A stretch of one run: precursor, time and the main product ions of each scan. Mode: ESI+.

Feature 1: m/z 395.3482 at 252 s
```
97.101 = 21
135.121 = 14
145.100 = 17
179.050 = 19
180.169 = 15
181.878 = 17
197.202 = 100
198.185 = 20
259.949 = 16
278.122 = 16
279.228 = 16
280.180 = 16
298.016 = 17
313.158 = 16
315.197 = 16
319.259 = 14
323.089 = 14
325.911 = 14
335.114 = 15
335.297 = 14
343.085 = 18
345.145 = 19
347.196 = 17
358.236 = 28
366.041 = 15
377.363 = 17
378.214 = 20
393.209 = 14
```

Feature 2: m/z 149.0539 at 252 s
```
105.032 = 16
105.071 = 18
107.071 = 18
120.081 = 19
134.100 = 47
135.105 = 100
136.106 = 21
139.051 = 29
```

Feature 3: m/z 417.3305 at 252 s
```
128.951 = 38
133.063 = 44
158.957 = 34
166.214 = 61
199.143 = 48
209.085 = 37
209.131 = 34
239.152 = 47
239.879 = 64
241.138 = 42
241.160 = 42
246.061 = 40
251.182 = 37
257.977 = 37
267.150 = 47
281.137 = 36
315.187 = 36
324.880 = 37
327.141 = 35
334.404 = 46
337.105 = 100
339.112 = 37
349.190 = 37
350.858 = 36
373.222 = 35
375.178 = 36
377.139 = 38
378.249 = 35
```

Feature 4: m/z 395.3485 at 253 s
```
118.081 = 18
121.102 = 21
138.133 = 31
142.038 = 23
149.026 = 28
183.032 = 19
197.201 = 100
198.184 = 35
199.194 = 34
200.203 = 25
201.060 = 22
270.819 = 19
281.147 = 20
291.199 = 20
292.262 = 26
330.034 = 21
336.256 = 21
337.096 = 19
339.196 = 19
341.174 = 19
362.255 = 20
364.018 = 37
365.153 = 20
375.178 = 21
377.348 = 61
378.360 = 58
393.162 = 20
393.215 = 42
```

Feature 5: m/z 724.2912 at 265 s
```
249.089 = 56
270.095 = 40
295.151 = 32
321.142 = 58
339.156 = 67
380.121 = 31
408.165 = 55
411.152 = 31
478.217 = 37
493.214 = 35
541.049 = 33
568.240 = 71
582.258 = 33
609.265 = 49
627.267 = 36
628.260 = 35
651.259 = 45
653.260 = 52
665.281 = 42
668.255 = 49
671.343 = 33
680.292 = 74
682.285 = 54
693.308 = 38
703.358 = 42
706.302 = 100
707.301 = 38
708.302 = 53
```

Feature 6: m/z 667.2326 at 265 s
```
120.086 = 63
126.055 = 49
138.056 = 49
205.076 = 49
231.069 = 58
249.089 = 60
269.103 = 47
277.110 = 47
291.012 = 63
307.133 = 100
328.716 = 54
335.213 = 58
388.010 = 53
406.902 = 60
411.245 = 51
421.167 = 52
445.263 = 53
467.201 = 73
468.199 = 79
476.261 = 48
493.179 = 57
541.197 = 48
561.844 = 63
580.252 = 48
611.190 = 49
623.231 = 48
624.287 = 49
638.312 = 49
```

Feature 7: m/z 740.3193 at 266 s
```
131.069 = 41
164.099 = 42
190.084 = 40
226.955 = 44
239.140 = 48
251.106 = 44
253.157 = 48
277.112 = 40
291.127 = 51
356.169 = 44
360.167 = 47
364.184 = 53
378.199 = 39
381.191 = 56
389.208 = 76
465.210 = 44
487.301 = 40
567.310 = 54
569.246 = 47
614.318 = 39
643.259 = 41
645.972 = 40
660.354 = 44
663.258 = 55
704.369 = 100
705.374 = 83
711.324 = 46
738.405 = 68
```

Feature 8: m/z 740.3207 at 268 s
```
134.098 = 62
166.088 = 26
191.123 = 26
256.161 = 39
269.102 = 28
277.113 = 52
313.074 = 29
320.188 = 31
329.098 = 32
335.163 = 30
337.188 = 27
357.175 = 28
357.235 = 27
363.183 = 38
364.185 = 35
381.201 = 68
382.201 = 33
436.247 = 30
476.232 = 33
646.898 = 29
660.354 = 42
696.316 = 33
697.323 = 51
704.370 = 100
705.374 = 44
722.008 = 32
738.409 = 30
738.545 = 37
```

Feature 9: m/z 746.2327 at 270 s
```
135.010 = 14
138.051 = 11
149.097 = 11
239.078 = 11
246.086 = 9
249.081 = 9
252.145 = 11
297.999 = 9
319.126 = 10
329.134 = 9
355.091 = 9
386.870 = 9
479.212 = 10
493.276 = 9
519.271 = 9
520.300 = 14
606.814 = 9
690.291 = 18
692.282 = 14
701.215 = 9
708.285 = 39
709.287 = 28
710.285 = 33
711.287 = 11
712.315 = 19
742.345 = 32
743.342 = 10
744.266 = 100
```

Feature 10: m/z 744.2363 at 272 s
```
193.079 = 14
220.937 = 14
279.171 = 14
281.117 = 13
321.914 = 17
475.160 = 14
552.209 = 37
553.222 = 15
588.324 = 14
611.234 = 22
631.223 = 13
639.323 = 15
664.262 = 17
667.745 = 14
672.328 = 14
690.269 = 25
691.285 = 17
708.283 = 100
709.280 = 45
710.286 = 39
711.282 = 27
722.299 = 17
723.309 = 23
726.246 = 17
740.335 = 26
741.317 = 22
741.359 = 33
742.344 = 46
```

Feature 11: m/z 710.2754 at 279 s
```
213.092 = 23
249.086 = 22
259.107 = 22
310.125 = 27
435.155 = 36
451.210 = 22
477.214 = 22
554.220 = 24
565.247 = 37
601.230 = 24
620.355 = 22
633.252 = 49
634.247 = 27
651.265 = 71
652.268 = 44
653.261 = 56
654.266 = 23
659.309 = 23
663.267 = 36
665.271 = 27
673.790 = 24
688.353 = 67
689.368 = 39
690.360 = 30
706.363 = 30
707.244 = 40
708.281 = 100
708.374 = 36
```

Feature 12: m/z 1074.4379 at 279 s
```
200.161 = 36
352.212 = 45
377.175 = 41
498.229 = 71
509.109 = 37
516.235 = 50
517.243 = 35
518.248 = 42
559.313 = 35
596.174 = 37
632.208 = 45
665.761 = 37
709.207 = 33
710.325 = 41
711.332 = 44
712.330 = 34
749.355 = 91
750.369 = 100
751.367 = 72
805.343 = 49
830.814 = 35
857.311 = 43
969.406 = 34
1001.151 = 34
1014.449 = 42
1019.037 = 40
1025.457 = 35
1057.461 = 64
```

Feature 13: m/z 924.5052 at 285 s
```
256.971 = 5
305.908 = 4
306.141 = 5
306.242 = 5
375.205 = 5
401.931 = 4
423.199 = 6
427.155 = 6
457.277 = 5
461.218 = 4
520.306 = 5
589.236 = 5
645.365 = 5
696.275 = 5
724.297 = 6
767.453 = 6
799.807 = 6
804.818 = 5
817.844 = 5
825.951 = 4
832.249 = 4
832.737 = 5
845.396 = 5
856.949 = 5
878.209 = 5
922.014 = 100
922.151 = 7
922.477 = 7
```

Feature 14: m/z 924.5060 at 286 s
```
191.099 = 6
243.151 = 7
258.153 = 7
268.000 = 8
322.189 = 7
341.925 = 6
390.220 = 9
418.879 = 6
434.263 = 6
510.498 = 6
520.298 = 7
522.428 = 7
531.211 = 6
563.043 = 6
660.749 = 6
678.401 = 6
678.979 = 7
679.397 = 6
790.001 = 8
811.443 = 13
831.394 = 9
845.118 = 6
866.806 = 6
880.518 = 11
881.512 = 11
906.534 = 8
922.009 = 100
922.112 = 12
```

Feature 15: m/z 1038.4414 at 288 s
```
446.181 = 22
524.166 = 21
543.182 = 22
569.194 = 38
669.245 = 41
701.277 = 27
705.278 = 28
706.282 = 23
723.287 = 48
724.293 = 24
725.288 = 37
751.325 = 100
752.331 = 21
753.325 = 32
756.318 = 27
770.342 = 31
783.349 = 52
784.351 = 29
801.358 = 38
802.362 = 42
819.362 = 33
820.373 = 23
1002.461 = 76
1003.468 = 43
1004.450 = 22
1020.470 = 58
1021.470 = 62
1022.472 = 35
```

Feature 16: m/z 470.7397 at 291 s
```
108.087 = 58
121.065 = 61
165.115 = 54
168.104 = 100
227.181 = 65
245.200 = 54
249.127 = 72
266.917 = 74
299.162 = 65
313.166 = 60
327.195 = 64
362.168 = 81
366.704 = 86
378.694 = 56
382.273 = 61
392.201 = 56
393.194 = 68
398.198 = 92
403.853 = 63
404.173 = 58
410.152 = 63
412.218 = 76
415.230 = 79
425.746 = 64
448.745 = 71
453.206 = 64
455.870 = 69
464.253 = 76
```

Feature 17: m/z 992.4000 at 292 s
```
120.071 = 36
128.956 = 39
325.078 = 37
359.167 = 52
373.232 = 29
394.158 = 29
439.189 = 31
444.212 = 64
445.218 = 38
476.236 = 70
478.244 = 37
494.250 = 100
495.244 = 36
552.160 = 33
569.191 = 42
570.184 = 38
620.228 = 35
648.692 = 32
741.301 = 32
756.319 = 38
773.327 = 57
842.304 = 44
872.441 = 29
876.336 = 31
897.750 = 33
924.538 = 69
946.416 = 38
958.424 = 34
```

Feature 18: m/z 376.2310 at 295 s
```
149.092 = 24
150.092 = 20
164.106 = 100
165.108 = 21
166.109 = 27
167.085 = 18
190.085 = 26
199.037 = 22
222.110 = 17
227.142 = 21
250.086 = 22
266.182 = 23
274.025 = 20
274.058 = 27
326.763 = 25
334.278 = 18
334.907 = 17
336.234 = 17
344.288 = 20
346.238 = 46
346.296 = 20
355.192 = 24
374.123 = 17
374.227 = 34
```

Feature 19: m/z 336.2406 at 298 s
```
109.099 = 38
111.080 = 35
124.900 = 43
127.081 = 34
133.110 = 42
142.086 = 100
143.997 = 36
144.102 = 72
150.952 = 37
165.161 = 71
175.148 = 38
193.151 = 32
254.171 = 38
258.285 = 31
262.216 = 35
269.028 = 44
275.880 = 31
292.896 = 41
293.205 = 32
294.038 = 38
297.049 = 32
298.099 = 38
314.114 = 32
319.234 = 31
322.107 = 48
334.154 = 47
334.200 = 46
```

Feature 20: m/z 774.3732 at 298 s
```
132.987 = 79
138.056 = 92
198.066 = 87
216.921 = 77
348.210 = 96
388.858 = 90
421.135 = 81
432.792 = 69
433.198 = 69
434.205 = 73
456.257 = 96
460.189 = 69
483.255 = 77
494.829 = 77
496.238 = 100
507.297 = 69
527.343 = 69
538.858 = 69
565.285 = 71
570.320 = 73
597.332 = 69
604.342 = 85
608.294 = 81
640.295 = 77
660.734 = 75
741.404 = 96
761.841 = 88
772.529 = 83
```

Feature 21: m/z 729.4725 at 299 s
```
144.103 = 8
172.021 = 10
180.951 = 8
222.101 = 8
247.133 = 8
270.973 = 10
293.059 = 8
294.892 = 9
310.109 = 11
319.114 = 8
336.245 = 9
376.246 = 100
377.250 = 21
379.869 = 8
390.193 = 9
430.675 = 11
442.848 = 9
452.118 = 10
513.064 = 10
599.104 = 8
608.379 = 9
609.042 = 9
628.377 = 8
658.537 = 10
661.302 = 9
670.315 = 10
681.307 = 8
711.365 = 9
```

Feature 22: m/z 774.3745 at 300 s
```
100.111 = 44
190.085 = 44
265.122 = 57
275.133 = 56
356.160 = 44
356.210 = 48
376.240 = 41
396.188 = 46
419.255 = 50
419.295 = 62
441.239 = 50
442.243 = 42
493.281 = 43
507.257 = 41
508.253 = 55
535.279 = 47
556.305 = 64
564.273 = 77
565.278 = 77
608.297 = 66
621.179 = 67
663.141 = 51
671.373 = 53
671.851 = 49
699.380 = 63
708.385 = 45
730.389 = 88
731.379 = 100
```

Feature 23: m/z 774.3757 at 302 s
```
556.297 = 69
564.278 = 100
608.304 = 64
699.371 = 57
700.371 = 51
730.376 = 50
```

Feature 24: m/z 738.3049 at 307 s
```
181.069 = 63
226.949 = 62
242.091 = 60
285.186 = 68
321.151 = 62
339.158 = 84
343.218 = 65
368.152 = 68
395.700 = 59
428.296 = 81
442.258 = 63
468.909 = 74
470.889 = 71
490.174 = 69
582.255 = 63
602.787 = 66
637.735 = 76
644.745 = 71
664.808 = 65
670.830 = 63
683.424 = 65
689.247 = 62
692.291 = 68
696.502 = 78
708.295 = 62
716.329 = 100
717.344 = 81
721.317 = 60
```

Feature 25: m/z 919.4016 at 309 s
```
135.010 = 45
198.075 = 47
237.037 = 35
339.153 = 38
409.133 = 51
436.077 = 36
459.165 = 36
471.338 = 45
475.317 = 35
476.867 = 37
521.224 = 36
536.265 = 34
558.275 = 35
565.975 = 35
573.937 = 42
585.292 = 43
587.268 = 37
614.846 = 44
677.991 = 44
773.182 = 34
790.001 = 41
845.923 = 40
858.291 = 36
874.169 = 36
880.429 = 39
882.444 = 54
883.458 = 100
884.477 = 37
```

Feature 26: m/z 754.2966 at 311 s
```
226.956 = 46
245.135 = 56
270.983 = 46
340.121 = 58
340.156 = 55
356.912 = 46
392.236 = 52
416.854 = 46
425.200 = 45
478.209 = 71
479.239 = 51
508.223 = 59
513.213 = 48
549.274 = 72
549.339 = 53
585.255 = 100
586.249 = 94
591.287 = 57
651.246 = 78
682.290 = 54
709.805 = 48
718.364 = 57
724.325 = 71
727.313 = 46
736.325 = 61
738.313 = 46
752.417 = 54
752.511 = 46
```

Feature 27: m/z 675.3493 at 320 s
```
213.046 = 49
219.136 = 70
226.953 = 56
277.074 = 58
288.928 = 44
316.895 = 62
346.203 = 45
347.118 = 45
365.238 = 58
389.077 = 44
390.185 = 52
391.193 = 58
391.247 = 44
435.175 = 49
479.235 = 66
489.002 = 61
492.074 = 46
497.071 = 45
507.232 = 100
511.289 = 66
519.269 = 46
567.272 = 64
568.567 = 56
575.163 = 56
587.336 = 52
589.207 = 45
611.829 = 46
672.334 = 52
```

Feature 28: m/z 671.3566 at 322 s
```
134.096 = 69
203.083 = 40
217.138 = 100
221.165 = 44
233.131 = 42
237.033 = 39
245.127 = 89
277.134 = 44
288.925 = 42
315.180 = 42
328.135 = 42
341.105 = 58
390.276 = 58
394.189 = 40
410.253 = 50
429.049 = 53
431.240 = 41
435.163 = 51
435.204 = 48
571.337 = 40
586.329 = 67
593.302 = 44
603.383 = 52
613.061 = 42
656.255 = 43
668.301 = 58
668.342 = 40
669.310 = 49
```

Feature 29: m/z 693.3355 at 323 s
```
134.094 = 12
138.049 = 12
216.921 = 13
220.943 = 14
283.107 = 27
285.122 = 16
288.925 = 31
325.111 = 13
347.174 = 14
355.147 = 12
424.177 = 16
424.208 = 15
431.227 = 45
438.204 = 15
446.200 = 13
501.300 = 19
515.190 = 13
546.293 = 100
547.296 = 29
549.300 = 14
555.260 = 13
566.264 = 15
571.240 = 32
575.250 = 13
648.483 = 13
665.814 = 12
672.382 = 24
691.350 = 16
```

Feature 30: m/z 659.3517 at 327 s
```
185.025 = 29
208.091 = 39
220.167 = 21
258.185 = 20
283.093 = 23
283.177 = 23
299.136 = 24
300.965 = 20
321.144 = 20
336.085 = 22
353.051 = 23
403.234 = 21
409.194 = 21
412.219 = 30
431.228 = 41
480.944 = 23
494.352 = 22
498.755 = 24
504.675 = 21
516.890 = 25
521.268 = 26
537.274 = 34
546.293 = 100
547.295 = 47
556.002 = 22
586.040 = 24
628.423 = 20
632.395 = 19
```

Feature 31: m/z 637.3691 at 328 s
```
127.052 = 36
134.094 = 100
135.098 = 33
158.960 = 40
179.123 = 34
220.170 = 59
221.174 = 31
225.113 = 31
226.949 = 39
260.162 = 35
362.928 = 32
377.260 = 35
392.209 = 45
397.397 = 29
437.871 = 30
444.677 = 34
476.147 = 31
482.875 = 35
502.826 = 31
509.659 = 34
534.084 = 29
541.370 = 31
572.062 = 33
579.770 = 29
599.266 = 35
609.404 = 63
634.416 = 30
635.163 = 30
```

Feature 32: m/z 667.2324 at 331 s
```
134.018 = 18
137.099 = 18
147.123 = 28
205.058 = 19
221.087 = 21
249.088 = 27
251.136 = 19
326.124 = 37
338.114 = 20
340.140 = 21
353.122 = 22
370.146 = 44
432.078 = 23
449.146 = 30
451.140 = 54
467.199 = 100
468.204 = 58
510.221 = 23
513.711 = 19
521.200 = 25
522.215 = 19
536.700 = 19
574.836 = 21
610.347 = 19
623.231 = 22
634.805 = 24
658.304 = 21
665.472 = 20
```

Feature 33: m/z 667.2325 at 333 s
```
161.093 = 24
205.055 = 36
224.088 = 41
247.134 = 26
249.085 = 28
277.115 = 26
309.144 = 24
321.141 = 38
324.140 = 29
326.131 = 27
338.106 = 57
339.121 = 31
370.147 = 78
405.114 = 31
423.171 = 66
430.912 = 24
449.148 = 40
450.147 = 34
451.136 = 29
467.200 = 100
468.197 = 41
469.204 = 38
513.193 = 25
523.195 = 26
605.284 = 30
623.237 = 24
624.242 = 44
665.449 = 34
```

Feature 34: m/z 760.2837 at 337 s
```
197.967 = 41
249.084 = 53
266.122 = 41
445.211 = 42
492.135 = 54
499.776 = 43
546.170 = 41
593.194 = 42
604.244 = 100
618.398 = 43
645.237 = 66
651.253 = 57
653.387 = 42
659.082 = 44
663.263 = 61
669.818 = 55
698.281 = 41
698.356 = 44
704.246 = 69
704.369 = 42
706.118 = 45
717.280 = 41
717.432 = 47
742.309 = 69
743.333 = 44
745.333 = 41
747.364 = 44
757.456 = 43
```

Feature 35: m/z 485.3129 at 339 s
```
113.059 = 14
162.978 = 19
169.808 = 15
197.130 = 14
203.184 = 12
285.154 = 12
288.926 = 12
319.133 = 13
333.196 = 12
344.261 = 21
355.119 = 13
368.836 = 12
372.252 = 100
372.302 = 21
373.254 = 44
374.253 = 14
384.040 = 11
385.274 = 12
386.298 = 11
421.227 = 16
442.273 = 14
443.232 = 17
448.265 = 13
468.352 = 14
471.332 = 12
476.979 = 23
483.196 = 10
483.310 = 14
```

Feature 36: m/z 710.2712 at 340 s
```
138.049 = 52
180.069 = 30
180.099 = 30
249.083 = 71
263.104 = 30
277.114 = 40
307.128 = 42
315.238 = 37
321.141 = 100
339.156 = 45
340.152 = 42
392.175 = 30
412.152 = 30
414.141 = 39
422.187 = 37
466.213 = 35
496.192 = 37
521.213 = 43
554.216 = 43
607.230 = 38
615.251 = 57
622.264 = 41
634.285 = 37
648.265 = 31
656.300 = 40
666.268 = 74
667.283 = 38
692.286 = 58
```

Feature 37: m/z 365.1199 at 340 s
```
91.057 = 44
115.053 = 42
118.066 = 47
120.049 = 39
121.067 = 80
127.012 = 39
129.090 = 39
155.024 = 39
162.989 = 43
165.070 = 62
166.130 = 41
169.067 = 62
180.083 = 38
189.075 = 40
190.042 = 55
193.067 = 41
226.961 = 44
231.075 = 38
232.051 = 44
233.114 = 42
278.007 = 38
279.133 = 41
307.077 = 44
309.204 = 39
313.971 = 43
324.058 = 38
363.064 = 100
363.182 = 44
```

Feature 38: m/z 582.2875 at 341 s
```
126.092 = 22
162.996 = 19
172.041 = 23
180.134 = 17
196.133 = 19
208.129 = 18
209.138 = 18
224.094 = 18
250.107 = 20
267.127 = 21
280.922 = 18
290.916 = 18
301.215 = 19
329.241 = 19
349.171 = 100
369.178 = 48
388.193 = 19
449.315 = 20
469.246 = 24
471.994 = 18
510.261 = 29
510.753 = 18
524.316 = 18
525.347 = 18
550.874 = 24
554.319 = 24
567.907 = 18
580.433 = 32
```

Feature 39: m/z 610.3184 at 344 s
```
105.069 = 35
111.091 = 35
137.093 = 41
189.051 = 35
211.097 = 35
263.141 = 40
273.224 = 35
278.097 = 44
283.201 = 35
299.198 = 39
308.190 = 33
335.188 = 76
353.209 = 31
355.074 = 36
366.143 = 46
387.206 = 39
397.174 = 100
398.187 = 37
420.660 = 47
423.247 = 38
452.840 = 32
483.249 = 71
484.235 = 33
522.700 = 34
541.701 = 38
542.192 = 33
542.271 = 32
585.267 = 36
```

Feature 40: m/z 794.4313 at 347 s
```
150.091 = 9
228.101 = 10
355.194 = 12
428.875 = 9
451.203 = 9
453.005 = 10
487.906 = 9
494.276 = 10
495.293 = 16
534.063 = 12
543.326 = 17
544.316 = 14
555.325 = 11
624.073 = 11
658.265 = 11
695.393 = 12
698.404 = 15
719.295 = 12
722.409 = 100
723.408 = 57
724.431 = 12
725.410 = 12
739.151 = 9
766.483 = 12
790.375 = 11
791.457 = 12
792.414 = 10
792.458 = 14
```

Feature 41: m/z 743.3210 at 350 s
```
107.088 = 58
134.066 = 59
135.121 = 56
154.123 = 59
158.961 = 63
163.145 = 58
184.103 = 79
196.014 = 57
239.036 = 56
277.082 = 100
293.065 = 60
359.159 = 86
379.172 = 81
398.192 = 64
409.195 = 57
495.150 = 85
508.210 = 70
535.216 = 60
547.242 = 72
566.290 = 60
573.330 = 59
612.291 = 78
624.315 = 58
629.318 = 100
677.291 = 64
707.326 = 86
724.373 = 79
725.338 = 99
```

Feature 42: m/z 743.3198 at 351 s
```
163.150 = 58
293.075 = 59
359.157 = 99
361.162 = 58
372.143 = 52
377.172 = 58
378.175 = 59
386.170 = 53
394.322 = 70
409.083 = 59
409.201 = 96
410.203 = 51
521.190 = 60
547.239 = 100
555.175 = 50
579.254 = 50
593.233 = 51
613.211 = 83
629.314 = 63
647.332 = 67
649.334 = 60
662.345 = 72
675.304 = 91
676.319 = 65
679.353 = 96
680.375 = 46
681.352 = 65
725.347 = 78
```

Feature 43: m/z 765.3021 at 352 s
```
134.999 = 63
190.026 = 77
194.116 = 60
208.143 = 66
216.916 = 69
226.948 = 100
264.110 = 69
288.930 = 61
299.167 = 65
341.265 = 66
374.922 = 79
381.852 = 60
433.296 = 63
439.244 = 66
481.190 = 65
494.885 = 69
520.182 = 61
530.064 = 60
571.126 = 82
623.779 = 66
634.870 = 56
635.128 = 71
670.143 = 71
676.328 = 58
677.286 = 69
722.446 = 71
737.312 = 66
758.356 = 65
```

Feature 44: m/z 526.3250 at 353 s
```
100.112 = 20
110.058 = 20
118.084 = 34
146.119 = 21
147.079 = 24
161.121 = 20
200.166 = 100
201.155 = 23
205.122 = 38
210.150 = 35
228.162 = 44
256.112 = 23
263.054 = 24
284.187 = 25
305.218 = 21
328.211 = 45
352.155 = 26
363.175 = 21
391.092 = 20
392.952 = 29
399.285 = 59
400.272 = 21
426.291 = 31
445.195 = 23
498.352 = 27
500.991 = 25
509.346 = 25
523.187 = 21
```

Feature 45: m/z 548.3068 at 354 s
```
124.051 = 3
210.151 = 6
224.088 = 3
241.127 = 3
242.096 = 3
249.120 = 43
250.104 = 10
251.134 = 4
265.119 = 7
267.128 = 7
321.178 = 28
322.180 = 7
339.192 = 7
349.174 = 100
350.177 = 24
351.181 = 5
365.169 = 7
367.229 = 4
374.206 = 3
393.235 = 6
420.182 = 3
421.230 = 27
422.234 = 5
431.215 = 3
435.261 = 5
450.911 = 3
476.270 = 9
478.285 = 4
```

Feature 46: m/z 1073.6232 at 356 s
```
225.057 = 1
267.130 = 1
322.191 = 1
341.265 = 1
349.171 = 2
363.137 = 1
421.246 = 1
463.091 = 1
468.054 = 1
543.982 = 1
548.158 = 1
548.330 = 100
549.088 = 2
549.235 = 1
549.334 = 26
550.335 = 8
551.340 = 1
552.547 = 1
565.410 = 1
576.198 = 1
633.333 = 2
654.115 = 1
767.312 = 2
802.342 = 1
911.474 = 1
958.348 = 2
1011.214 = 1
1013.449 = 1
```

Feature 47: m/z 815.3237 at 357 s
```
158.965 = 28
255.107 = 37
288.284 = 26
293.247 = 25
341.269 = 28
361.130 = 26
392.313 = 29
447.154 = 28
527.283 = 31
531.270 = 25
539.205 = 23
548.328 = 100
549.342 = 26
579.269 = 23
601.096 = 24
632.893 = 27
633.329 = 26
669.288 = 40
694.270 = 23
701.362 = 27
716.255 = 23
741.859 = 23
756.998 = 23
787.362 = 27
811.359 = 27
812.319 = 32
812.370 = 28
813.553 = 23
```

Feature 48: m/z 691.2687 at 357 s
```
95.088 = 75
132.990 = 66
182.111 = 61
206.127 = 80
216.919 = 71
224.070 = 83
227.107 = 63
242.117 = 85
267.133 = 78
328.126 = 85
329.249 = 73
347.199 = 61
349.182 = 68
362.258 = 78
367.385 = 71
371.221 = 66
416.080 = 61
430.174 = 88
446.186 = 100
459.181 = 66
513.866 = 63
518.527 = 66
582.857 = 64
584.766 = 69
642.285 = 63
644.279 = 76
673.796 = 68
674.085 = 83
```

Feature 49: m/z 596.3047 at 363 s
```
128.950 = 27
145.012 = 28
218.108 = 28
226.945 = 26
246.275 = 24
257.132 = 26
263.134 = 28
264.149 = 24
283.225 = 28
287.187 = 27
287.309 = 26
294.074 = 31
309.155 = 32
324.084 = 36
335.121 = 28
355.183 = 24
363.186 = 81
364.194 = 48
365.192 = 49
379.186 = 26
383.191 = 100
390.251 = 41
401.203 = 76
413.215 = 26
484.253 = 29
487.085 = 28
551.836 = 31
594.363 = 28
```

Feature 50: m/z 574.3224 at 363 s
```
157.092 = 28
168.134 = 36
174.088 = 23
179.086 = 26
186.152 = 30
196.134 = 80
214.143 = 100
214.179 = 22
215.142 = 23
217.034 = 21
221.119 = 21
226.964 = 29
234.150 = 33
247.198 = 24
250.125 = 26
285.083 = 30
296.187 = 28
323.204 = 21
336.131 = 22
347.234 = 41
348.238 = 23
362.199 = 24
442.868 = 22
447.279 = 33
511.046 = 22
525.306 = 22
546.359 = 31
571.314 = 23
```

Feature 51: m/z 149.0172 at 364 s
```
48.948 = 12
91.055 = 14
104.005 = 11
115.053 = 11
120.080 = 21
121.028 = 10
122.094 = 12
128.948 = 10
132.006 = 11
133.956 = 21
134.096 = 30
135.105 = 100
136.109 = 12
```

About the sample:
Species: Cyanobacteria
MS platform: maXis
Preparation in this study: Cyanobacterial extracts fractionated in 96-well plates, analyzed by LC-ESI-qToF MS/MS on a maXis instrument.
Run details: method: LC-ESI-qToF MS/MS, maXis
Title: Cyanobacteria
